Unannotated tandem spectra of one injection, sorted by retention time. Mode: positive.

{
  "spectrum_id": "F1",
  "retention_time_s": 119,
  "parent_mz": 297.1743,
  "mzs": [109.0986,111.0803,113.0588,120.0424,123.0521,141.1201,151.0468,151.0895,152.0290,156.0663,162.0514,164.0723,169.0565,169.0850,170.0703,178.1231,184.1003,195.0377,199.0702,205.0392,211.0671,219.0968,222.0970,249.1058,251.9979,252.1201,257.2468,261.0635,262.1075,264.0208,265.1430,279.1313,280.1166,281.1140,288.1337,295.1859],
  "intensities": [7,7,7,7,21,7,10,7,18,7,7,7,56,7,7,7,9,18,7,7,32,7,7,7,8,12,54,7,12,7,7,100,62,13,9,10]
}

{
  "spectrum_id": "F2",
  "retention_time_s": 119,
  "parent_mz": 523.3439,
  "mzs": [97.0316,105.0663,115.0845,123.0412,128.0439,129.1012,130.1074,165.0504,191.1177,198.0928,199.0173,267.0663,280.1443,291.0862,297.1407,303.0835,304.0906,310.1794,313.1172,323.1561,329.0874,361.9661,365.8461,371.1702,408.2159,423.1709,434.2069,435.1252,436.1392,437.1298,452.9020,466.2108,506.2477,507.4887,513.3223,521.5942],
  "intensities": [12,12,12,10,11,23,13,13,12,12,12,11,11,15,41,100,20,12,11,11,11,11,11,11,17,13,12,40,17,13,13,12,14,15,11,11]
}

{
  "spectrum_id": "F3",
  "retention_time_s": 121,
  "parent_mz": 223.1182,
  "mzs": [105.0664,106.0427,134.9422,135.0808,137.9637,139.0377,147.0769,151.0358,171.0308,173.0126,185.0430,187.0362,194.0839,198.0481,205.0820,219.1470,221.1263],
  "intensities": [69,93,69,83,90,72,100,79,79,66,93,66,66,69,83,66,69]
}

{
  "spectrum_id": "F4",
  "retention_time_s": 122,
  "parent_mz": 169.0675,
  "mzs": [98.0351,101.0220,101.0920,103.0302,108.0276,109.0267,109.0623,111.0081,111.0443,112.0127,113.0207,117.9647,121.1012,121.9692,123.0320,123.0803,124.0774,126.0308,128.0215,128.0710,128.9500,138.0407,139.0400,141.0546,142.0569,142.0972,143.1015,147.0471,150.0502,151.0443,151.0762,152.1077,156.9618,167.0642,167.1068,167.1939],
  "intensities": [3,3,4,4,4,21,10,24,11,4,3,3,3,4,4,4,4,21,4,4,4,8,6,100,18,3,3,4,4,3,3,6,3,4,7,4]
}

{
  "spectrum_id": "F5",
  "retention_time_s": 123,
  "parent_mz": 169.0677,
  "mzs": [94.0386,95.0831,101.0981,108.0236,109.0276,110.0339,111.0075,111.0448,112.0107,125.0596,125.8309,126.0313,126.0586,128.0598,133.1010,134.0385,139.0400,140.0476,141.0536,142.0564,143.0601,144.0593,144.1047,145.0442,147.0601,151.0402,151.0652,160.0608,167.0733,167.1064],
  "intensities": [3,4,5,4,21,6,15,3,3,12,3,7,4,3,3,3,6,3,100,17,3,3,3,4,3,9,4,5,3,4]
}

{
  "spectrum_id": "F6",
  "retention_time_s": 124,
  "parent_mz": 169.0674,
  "mzs": [93.0359,109.0280,109.0623,111.0075,123.0418,125.0590,126.0312,141.0543,142.0567,151.0405],
  "intensities": [3,16,5,14,3,13,13,100,7,9]
}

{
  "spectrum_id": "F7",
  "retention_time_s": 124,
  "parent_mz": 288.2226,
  "mzs": [86.0291,115.0845,116.0722,118.0641,120.0817,129.1104,130.0315,139.0331,147.0408,161.0105,163.0325,171.0283,172.0699,173.1016,182.0801,182.1498,199.0260,199.1803,215.0897,225.1565,227.1127,228.1589,229.0396,235.0423,237.1224,240.0983,251.0712,253.1546,258.1647,265.0753,268.1301,270.1262,271.1303,271.1642,272.1687,286.1689],
  "intensities": [7,7,7,8,12,9,7,13,8,8,8,7,8,8,7,7,7,7,9,40,7,20,7,7,7,8,7,31,8,7,7,7,9,100,17,12]
}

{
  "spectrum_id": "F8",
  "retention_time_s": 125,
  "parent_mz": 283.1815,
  "mzs": [97.9642,105.0314,111.0679,114.1014,119.0751,123.0654,129.1026,131.1051,139.1128,145.1017,165.0365,166.0572,169.0512,169.0812,171.0699,171.0999,173.1095,173.1618,178.1286,180.0175,184.1571,187.1478,190.0584,199.0288,201.0111,201.1295,205.0850,206.0742,220.0074,229.1329,241.9843,243.0866,245.0701,265.1406,268.1203,281.1410],
  "intensities": [62,42,42,42,38,42,44,38,38,47,40,44,49,42,42,73,42,47,45,40,44,42,44,42,44,40,40,40,55,40,44,44,51,91,45,100]
}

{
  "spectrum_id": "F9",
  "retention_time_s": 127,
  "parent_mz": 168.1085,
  "mzs": [95.0870,96.9964,103.0383,105.0338,109.0639,112.0422,117.0909,118.0932,121.0491,122.0329,123.0423,124.9927,125.0616,125.0950,126.9350,128.9635,130.0088,131.1079,131.9154,132.0639,132.9427,134.0347,139.0377,141.0550,144.9771,146.9684,147.0331,148.9757,149.0558,149.1166,150.1224,151.0358,151.0749,163.1162],
  "intensities": [5,5,7,5,9,5,14,5,9,5,11,5,5,4,5,5,5,13,5,9,4,5,5,9,5,4,5,6,6,100,9,5,5,5]
}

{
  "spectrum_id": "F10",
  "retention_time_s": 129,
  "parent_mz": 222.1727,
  "mzs": [93.0354,94.0680,95.0211,107.0875,118.0425,126.9978,133.0482,136.1095,137.0636,137.1154,138.0946,141.9552,144.9963,149.1020,152.0614,158.9735,160.0909,160.1111,168.0538,176.0384,177.0290,178.9946,179.0556,183.0499,185.9204,189.0483,191.0491,195.1435,197.0131,198.0706,205.1191,210.0633,215.1130,216.0267],
  "intensities": [19,19,24,19,19,23,19,100,17,21,18,18,30,21,23,18,25,23,19,19,17,33,19,20,25,19,19,20,17,17,19,19,21,17]
}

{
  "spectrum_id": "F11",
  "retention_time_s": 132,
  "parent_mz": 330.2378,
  "mzs": [100.9721,103.0383,105.0343,110.9526,117.0616,137.0521,137.0674,141.0520,149.0594,150.0645,152.0588,154.0635,157.0739,167.0629,173.1276,175.0557,176.1016,182.0810,194.1281,201.1053,201.1350,206.0740,211.0584,215.1403,227.1597,231.1656,239.0457,249.1670,251.0930,251.1969,257.2516,267.0988,277.0713,297.0677,312.1833,312.2699],
  "intensities": [8,7,46,8,7,7,7,7,100,15,8,9,7,12,13,8,7,8,7,14,8,8,7,12,7,7,8,7,7,7,7,7,7,7,11,8]
}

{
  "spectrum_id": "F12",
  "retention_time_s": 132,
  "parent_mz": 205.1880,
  "mzs": [97.0825,98.0962,101.0944,110.0810,123.0805,125.1076,126.1075,127.1052,131.0809,142.1338,146.9828,150.1037,151.0766,159.1597,167.1304,169.0847,171.0619,175.0793,176.9997,177.0579,183.0308,184.0004,184.1559,185.0240,186.1588,187.0984,188.1498,189.0509,197.1537,201.1827,203.0739,203.1078,203.1351],
  "intensities": [18,16,34,13,87,32,13,15,15,22,13,17,26,48,23,48,20,14,14,13,14,17,100,17,13,30,15,13,21,38,14,15,14]
}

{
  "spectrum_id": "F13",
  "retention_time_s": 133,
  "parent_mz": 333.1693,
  "mzs": [105.0336,118.0638,122.0357,123.0418,137.0591,138.0626,146.0581,149.0597,150.0635,159.0916,167.0703,168.0736,188.0709,189.0734,205.0962,206.0980,271.0962,288.0982,303.1235,317.1125],
  "intensities": [5,3,6,3,100,7,4,35,4,4,90,9,39,4,21,3,5,4,11,6]
}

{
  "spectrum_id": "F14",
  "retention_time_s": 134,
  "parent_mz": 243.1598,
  "mzs": [129.0659,132.1015,133.1007,169.1312,197.1281,198.1307],
  "intensities": [22,49,3,4,100,14]
}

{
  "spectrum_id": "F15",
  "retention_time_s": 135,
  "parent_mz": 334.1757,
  "mzs": [105.0321,106.0385,122.0329,123.0938,130.0677,133.0826,134.0637,137.0585,141.0611,141.1036,146.0587,149.0594,150.0606,152.0662,159.0786,165.0709,167.0679,182.0961,186.1237,188.0698,193.0893,195.0795,197.0563,205.0918,216.0850,225.0943,229.0845,240.1382,243.0635,266.0828,274.1569,301.1101,318.1010,318.1816,319.1089,332.2096],
  "intensities": [53,19,9,9,17,9,9,10,13,16,16,100,29,15,16,13,24,9,10,17,9,12,9,15,9,10,9,9,11,11,9,20,12,10,11,15]
}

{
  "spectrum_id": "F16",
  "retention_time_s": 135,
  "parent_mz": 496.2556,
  "mzs": [98.9724,110.0370,110.9734,115.0375,125.0594,133.0481,138.0307,153.0536,154.0627,155.0650,167.0690,170.0583,178.0605,182.0566,185.0803,186.0826,194.0570,197.0838,198.0837,209.0798,210.0855,220.0699,223.0574,227.0905,251.0911,263.0898,281.1019,282.1061,295.1104,299.1125,311.1134,317.1224,337.0957,347.1347,351.0989,453.1259],
  "intensities": [3,5,3,4,12,14,4,26,17,5,4,5,3,9,100,9,6,4,4,18,5,3,3,22,5,11,22,5,3,14,7,14,4,8,3,6]
}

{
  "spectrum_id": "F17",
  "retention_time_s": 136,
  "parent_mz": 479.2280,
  "mzs": [133.0495,134.0521,136.0532,137.0571,145.0496,153.0551,155.0695,166.0598,167.0693,169.0495,170.0552,178.0605,179.0346,182.0578,185.0802,186.0822,194.0585,197.0805,205.0466,208.0701,209.0803,210.0821,221.0801,227.0903,228.0947,251.0882,263.0888,275.0864,281.1006,282.1053,293.0978,299.1093,311.1118,312.1152,317.1217,329.1152],
  "intensities": [21,7,7,13,8,14,7,8,12,11,6,20,9,10,53,10,25,29,7,7,83,15,15,100,13,41,13,7,63,8,9,20,19,7,11,6]
}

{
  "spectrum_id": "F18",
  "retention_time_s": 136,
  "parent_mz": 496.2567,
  "mzs": [107.0956,125.0591,129.1022,133.0485,139.0399,153.0527,154.0609,161.1314,166.0570,167.0680,169.0629,170.0574,180.0670,182.0524,185.0802,186.0837,187.0361,209.0773,210.0808,220.0701,227.0916,228.0930,251.0899,263.0877,281.1038,295.0561,299.1085,303.0825,311.1120,317.1228,337.1064,347.1314,366.1922,394.1371,406.1115,477.1842],
  "intensities": [7,21,10,13,9,29,22,6,8,11,6,12,7,7,100,31,7,35,12,7,22,9,7,12,37,6,16,8,7,29,12,14,7,7,12,7]
}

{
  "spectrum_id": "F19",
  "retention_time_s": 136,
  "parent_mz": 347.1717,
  "mzs": [91.0952,110.0361,115.0547,123.0445,125.0613,139.0382,153.0549,155.1017,165.0739,182.0753,183.0811,184.0787,185.0797,186.0825,187.1069,187.1482,188.1114,190.0839,194.0699,195.0683,197.0532,203.0892,211.0744,212.0858,213.0812,215.1030,225.0829,251.0665,251.1052,253.0859,274.0794,275.1078,293.1178,294.1195,311.1284,347.1717],
  "intensities": [7,12,9,7,15,17,14,7,11,7,7,9,100,10,59,6,9,6,8,9,11,8,34,9,7,33,6,6,8,17,22,20,19,11,23,7]
}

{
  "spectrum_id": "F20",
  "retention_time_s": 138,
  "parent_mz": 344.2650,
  "mzs": [105.0322,109.0301,123.0453,127.0963,133.0866,139.0369,142.0783,163.0746,164.0778,177.1116,187.1057,195.1306,221.1371,239.1504,240.1443,242.0974,283.1757,292.1619,315.0834,327.2010,328.2043,329.2087],
  "intensities": [17,4,4,3,61,5,3,52,7,26,3,4,11,7,3,3,13,4,5,100,6,7]
}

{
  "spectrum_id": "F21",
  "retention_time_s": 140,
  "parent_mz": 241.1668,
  "mzs": [97.9699,105.0357,111.0614,121.0661,124.0794,129.0637,130.0539,131.0831,131.9335,132.1009,133.1007,135.0437,141.0657,152.0611,152.1094,155.0644,159.1161,163.0765,165.0866,166.0902,178.1096,185.1591,195.0598,197.1273,198.1317,201.0522,203.1105,207.1379,215.0164,220.0069,222.1591,222.1857,223.1046,223.1340,239.0924,239.1234],
  "intensities": [6,10,7,6,6,6,5,6,6,100,7,6,11,6,9,7,6,6,10,8,7,6,6,73,23,6,8,10,6,8,6,6,6,6,11,13]
}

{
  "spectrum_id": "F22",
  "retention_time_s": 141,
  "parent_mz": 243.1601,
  "mzs": [86.0954,95.0500,99.0423,104.0681,109.0634,111.0824,124.0840,125.0968,127.9584,129.0630,132.1008,133.1043,135.0761,139.1103,141.0810,142.0830,144.1021,145.0560,151.1125,152.1131,153.0915,157.0166,167.0808,169.1206,186.0232,195.0572,197.1288,198.1310,209.1528,210.1524,211.1318,215.0748,219.0527,225.1225,232.0823,241.1410],
  "intensities": [5,7,9,5,6,5,6,6,5,10,90,6,7,5,5,6,5,6,7,5,16,5,6,27,7,5,100,14,7,6,22,5,5,12,6,42]
}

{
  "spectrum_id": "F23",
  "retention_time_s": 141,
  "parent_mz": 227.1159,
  "mzs": [95.0500,99.0439,109.0636,119.0815,123.0096,123.0417,123.0786,124.0795,125.0587,131.0513,133.0995,135.0799,140.0461,141.9692,147.0647,149.0580,151.1159,153.0910,155.0694,156.0744,159.0686,159.9701,165.0925,169.1229,181.0499,181.0810,182.0567,183.0577,183.1035,185.1051,204.0809,207.1017,209.0795,209.1510,210.0846,211.1333],
  "intensities": [18,12,17,7,14,7,16,7,8,7,11,17,30,7,7,13,10,21,62,10,7,8,7,44,100,13,11,7,8,7,9,14,45,14,13,11]
}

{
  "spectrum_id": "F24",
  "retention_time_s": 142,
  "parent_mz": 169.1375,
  "mzs": [96.0412,97.0473,97.1021,99.0443,107.0855,109.0820,110.0952,112.0751,123.0827,124.1121,125.0959,127.0066,127.1061,128.1127,128.9510,135.0792,138.0594,139.0165,141.0540,144.0401,147.0647,150.0575,152.1066,153.1071,154.1054,156.0986,160.0480,167.0737],
  "intensities": [3,4,3,3,6,3,4,5,4,10,6,3,3,4,4,5,3,4,3,5,3,4,100,19,4,3,4,3]
}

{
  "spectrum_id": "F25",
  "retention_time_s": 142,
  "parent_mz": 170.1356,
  "mzs": [107.0867,109.0654,112.0745,124.1113,127.1005,128.1069,134.0956,135.0808,152.1071,153.1111],
  "intensities": [7,5,4,9,4,5,5,4,100,15]
}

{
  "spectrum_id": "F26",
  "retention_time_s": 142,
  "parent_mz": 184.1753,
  "mzs": [94.0410,97.9677,98.0983,99.1049,100.1121,101.0930,104.0580,111.0930,114.0996,121.0982,123.0790,125.1064,125.9848,126.1054,127.0904,131.0855,141.0906,141.9586,142.1323,143.0659,143.1379,152.0466,154.0635,159.1013,159.1603,159.9688,159.9928,160.0708,161.0609,165.0922,167.0681,167.1059,167.1299,168.1093,169.0852,176.1445],
  "intensities": [12,34,19,12,19,15,11,11,19,14,11,100,10,11,11,13,10,17,38,10,18,13,11,14,12,17,11,10,13,11,20,37,26,19,15,22]
}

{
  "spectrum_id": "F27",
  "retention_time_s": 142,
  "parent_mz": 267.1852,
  "mzs": [103.0888,105.0308,107.0874,123.1145,125.0617,139.1104,143.0968,145.0489,153.0548,164.1156,171.1192,184.1381,189.0892,190.1323,193.0863,197.0505,198.0873,202.1005,205.0437,205.1190,207.1343,209.0760,209.1037,215.0750,221.1204,225.1953,231.1355,241.0727,242.1976,244.1384,248.1748,250.1142,250.1420,251.2222,265.1037,265.1433],
  "intensities": [44,47,58,51,51,87,56,49,89,67,58,73,44,62,49,49,53,49,78,53,53,56,58,51,44,47,49,49,56,60,53,51,53,53,100,98]
}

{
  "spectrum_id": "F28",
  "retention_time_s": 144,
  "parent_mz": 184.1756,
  "mzs": [91.0592,95.0848,98.0972,100.1149,101.0252,101.0950,103.0542,105.0696,108.0804,109.0637,110.0685,114.9694,123.0806,125.1081,125.9865,134.8245,137.0594,140.1181,141.0932,141.9597,142.1340,142.9993,145.9290,149.0582,149.0971,151.0743,159.1555,165.0909,166.0939,167.1056,167.1271,169.0857,172.0437,173.0623,176.1386,182.0907],
  "intensities": [9,10,28,10,12,29,11,17,21,13,11,17,51,53,10,11,26,11,42,22,29,11,10,11,13,25,10,23,12,43,15,100,10,12,10,10]
}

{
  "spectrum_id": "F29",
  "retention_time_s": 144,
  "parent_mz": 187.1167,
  "mzs": [91.0554,92.0580,94.9978,95.0853,96.0861,97.0669,99.0771,104.0559,105.0694,106.0714,107.0853,108.0876,109.0605,111.0469,115.0696,117.9388,123.0807,124.0841,125.1029,135.0797,139.0705,141.0902,144.0473,144.0831,147.1203,149.0931,151.0733,156.0267,163.1187,163.1416,165.0824,166.0562,167.1058,169.0871,170.0882,171.1062],
  "intensities": [5,6,5,18,6,7,7,5,5,12,7,6,7,5,8,6,100,10,10,6,6,12,7,5,6,9,40,7,7,6,6,12,22,34,9,7]
}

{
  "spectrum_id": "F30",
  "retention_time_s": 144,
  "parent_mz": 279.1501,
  "mzs": [88.9861,94.0757,103.0525,105.0684,113.0630,117.0896,118.0619,120.0808,121.0748,131.9816,136.0832,137.0917,150.9967,159.0661,165.0670,165.0977,176.9522,184.1572,186.0803,189.1248,192.1030,192.9869,194.0894,195.0851,203.1067,215.0750,219.1175,224.1284,225.1411,227.1237,237.0300,237.0732,237.1042,243.0579,252.1527,260.9833],
  "intensities": [17,18,28,15,14,15,17,100,17,19,16,14,14,23,15,14,15,19,18,18,14,23,17,17,15,14,22,17,17,16,15,17,14,17,17,14]
}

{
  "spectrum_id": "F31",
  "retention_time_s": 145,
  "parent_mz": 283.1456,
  "mzs": [113.0630,123.0474,142.0972,143.0753,151.0308,151.0748,155.0711,161.0582,161.1005,162.0033,163.0729,174.0575,177.1082,178.9998,179.0716,181.0458,186.1019,191.0764,191.1067,193.0879,210.0717,211.0928,233.0465,236.0823,239.1563,243.0305,244.0451,245.2268,247.1359,254.1423,265.1428,267.1962,267.2677,280.9734,281.1356,283.1494],
  "intensities": [11,11,11,11,12,13,11,13,26,12,13,12,11,13,23,12,11,13,12,13,11,18,13,11,12,13,12,13,12,11,39,11,11,14,80,100]
}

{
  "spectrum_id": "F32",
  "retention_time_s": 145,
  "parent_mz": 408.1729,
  "mzs": [101.0360,102.0517,106.0291,106.0488,107.0565,124.0401,129.1051,130.0948,143.1134,148.1033,162.0751,175.0704,232.1702,250.0681,254.1169,255.1068,267.1182,268.0789,269.0453,269.0828,270.1460,273.1700,276.2115,281.1968,323.0775,324.1325,328.0927,354.1411,358.0956,379.0872,389.2019,390.2470,400.7523,400.9076],
  "intensities": [20,27,23,14,17,61,16,17,27,20,19,22,14,100,14,14,15,65,14,22,17,16,17,15,15,15,17,15,21,14,26,15,19,14]
}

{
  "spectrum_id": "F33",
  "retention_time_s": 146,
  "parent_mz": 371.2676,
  "mzs": [91.0535,116.0741,129.0515,132.1003,133.0858,134.0897,135.0784,137.0823,153.0557,153.0951,169.0474,171.0957,177.1114,178.1091,181.0484,185.0185,205.0932,221.0818,221.1374,222.1443,239.1483,259.0276,273.0616,274.0744,277.0844,283.1748,284.1852,285.0808,286.9974,293.1262,309.1879,327.1570,327.1991,328.2009,352.1272,369.1371],
  "intensities": [8,6,8,8,100,10,11,6,6,8,6,6,69,6,6,8,7,6,19,6,11,6,8,7,10,12,9,7,7,8,8,11,19,10,7,11]
}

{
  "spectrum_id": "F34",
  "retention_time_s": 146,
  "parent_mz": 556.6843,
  "mzs": [114.0864,129.1030,143.1038,175.0743,207.0597,215.1389,238.1166,267.1702,274.0645,280.0976,281.1349,283.1522,295.1482,297.1591,302.1059,316.2065,337.1867,338.1060,341.1363,347.1497,348.1472,365.1360,366.1438,371.1893,377.1581,378.1625,388.0898,396.7464,399.1357,436.7460,445.7291,475.2663,494.8870,542.6023,550.6252,554.2409],
  "intensities": [21,72,19,19,19,38,19,19,19,19,19,26,23,24,21,21,25,25,19,100,49,20,25,26,50,22,21,19,23,20,19,19,19,19,19,22]
}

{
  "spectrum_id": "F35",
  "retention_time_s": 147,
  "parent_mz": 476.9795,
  "mzs": [110.0977,111.0762,129.1001,134.0440,137.0591,141.1019,143.1179,144.1170,171.1114,172.1182,186.1213,187.1299,201.1237,209.0920,214.1187,215.1393,228.1330,233.0779,245.0743,253.0968,263.0869,283.1411,299.2057,301.1518,343.1603,397.2576,424.2037,433.1388,470.2304,470.9194,471.2557],
  "intensities": [10,10,27,32,14,10,75,19,100,10,17,9,9,15,9,11,15,10,14,16,11,10,14,11,11,9,13,14,10,21,25]
}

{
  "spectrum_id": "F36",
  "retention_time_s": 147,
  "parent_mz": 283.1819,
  "mzs": [93.0603,95.0230,107.0853,110.9756,121.0990,135.0438,137.0578,137.0963,142.0949,158.9959,161.1062,169.0862,175.1478,182.0531,182.0880,184.0625,185.0921,196.1779,209.0845,213.9655,221.0849,223.1442,224.1670,232.0945,237.1467,241.0788,241.1282,245.0774,245.1210,247.1203,263.1655,265.1381,266.1555,276.0992,281.0916,281.1371],
  "intensities": [26,18,17,20,18,17,21,37,17,21,20,37,17,23,17,17,17,21,20,19,19,17,17,18,18,18,18,17,21,17,19,60,22,17,26,100]
}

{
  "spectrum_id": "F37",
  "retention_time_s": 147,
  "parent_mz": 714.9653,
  "mzs": [137.1056,157.0947,181.0565,211.1884,214.1203,227.1117,228.1286,231.1232,234.8925,245.0714,256.0063,267.1239,269.1139,276.1719,303.0809,305.1056,325.1679,329.1236,369.2385,372.1093,413.2666,439.1885,440.1532,484.7930,489.1673,507.6534,508.9892,512.2914,526.7835,535.3145,540.3125,554.1675,611.6954,630.3340,637.2062,676.3365],
  "intensities": [27,27,34,31,27,27,26,32,27,100,29,26,27,29,26,29,29,28,33,31,34,28,31,31,33,35,29,31,31,51,38,28,31,29,28,32]
}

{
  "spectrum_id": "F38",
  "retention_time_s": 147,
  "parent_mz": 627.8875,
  "mzs": [101.0700,110.0699,129.0999,187.1071,203.0677,209.1363,221.0762,228.1364,229.1176,237.1328,253.0918,283.1509,284.1575,333.6732,334.1853,337.2018,343.1963,347.6786,365.1350,365.1905,366.1330,369.1849,390.2233,390.7203,412.2175,440.2257,447.2415,458.2174,480.2138,481.2236,518.2742,528.2082,577.2725,579.2935,580.3006,595.2822],
  "intensities": [28,39,17,24,23,17,38,17,25,20,56,100,17,18,17,23,24,18,31,34,22,26,20,19,18,21,27,19,39,24,19,17,17,22,20,26]
}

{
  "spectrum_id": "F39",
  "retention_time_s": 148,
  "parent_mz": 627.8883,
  "mzs": [110.0711,248.1090,253.0931,265.1330,283.1515,284.1554,309.1488,310.1305,315.1752,325.1716,333.6788,337.1025,337.2563,345.1004,352.1572,365.1354,365.1884,366.1743,385.2283,390.2262,402.4738,402.7052,411.7097,420.2164,447.7549,448.0326,458.2260,458.2576,467.1907,480.2201,505.1668,564.1627,579.2817,580.2802,596.3033,626.0935],
  "intensities": [13,10,14,11,100,14,13,10,10,10,11,17,13,12,15,19,14,11,10,10,11,16,11,10,19,10,16,10,19,35,10,10,10,10,17,11]
}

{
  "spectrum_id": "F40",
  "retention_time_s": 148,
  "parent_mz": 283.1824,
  "mzs": [97.0669,98.9738,109.0662,116.0549,117.0638,125.0582,128.0631,154.0758,165.0907,166.0314,173.1303,173.1538,185.0894,187.1042,189.1302,197.0660,199.1099,202.0835,205.1247,212.0706,217.1204,218.0388,218.0681,219.1322,227.0741,235.0632,242.0805,247.1342,251.0850,252.0896,260.0927,263.1042,265.1413,268.0802,268.2575,281.1363],
  "intensities": [15,15,15,14,17,16,15,14,20,15,14,15,23,24,17,33,19,15,17,17,20,17,15,23,43,17,23,47,100,19,23,17,33,26,16,99]
}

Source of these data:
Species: Homo sapiens
MS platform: maXis
Material: skin swab
Study: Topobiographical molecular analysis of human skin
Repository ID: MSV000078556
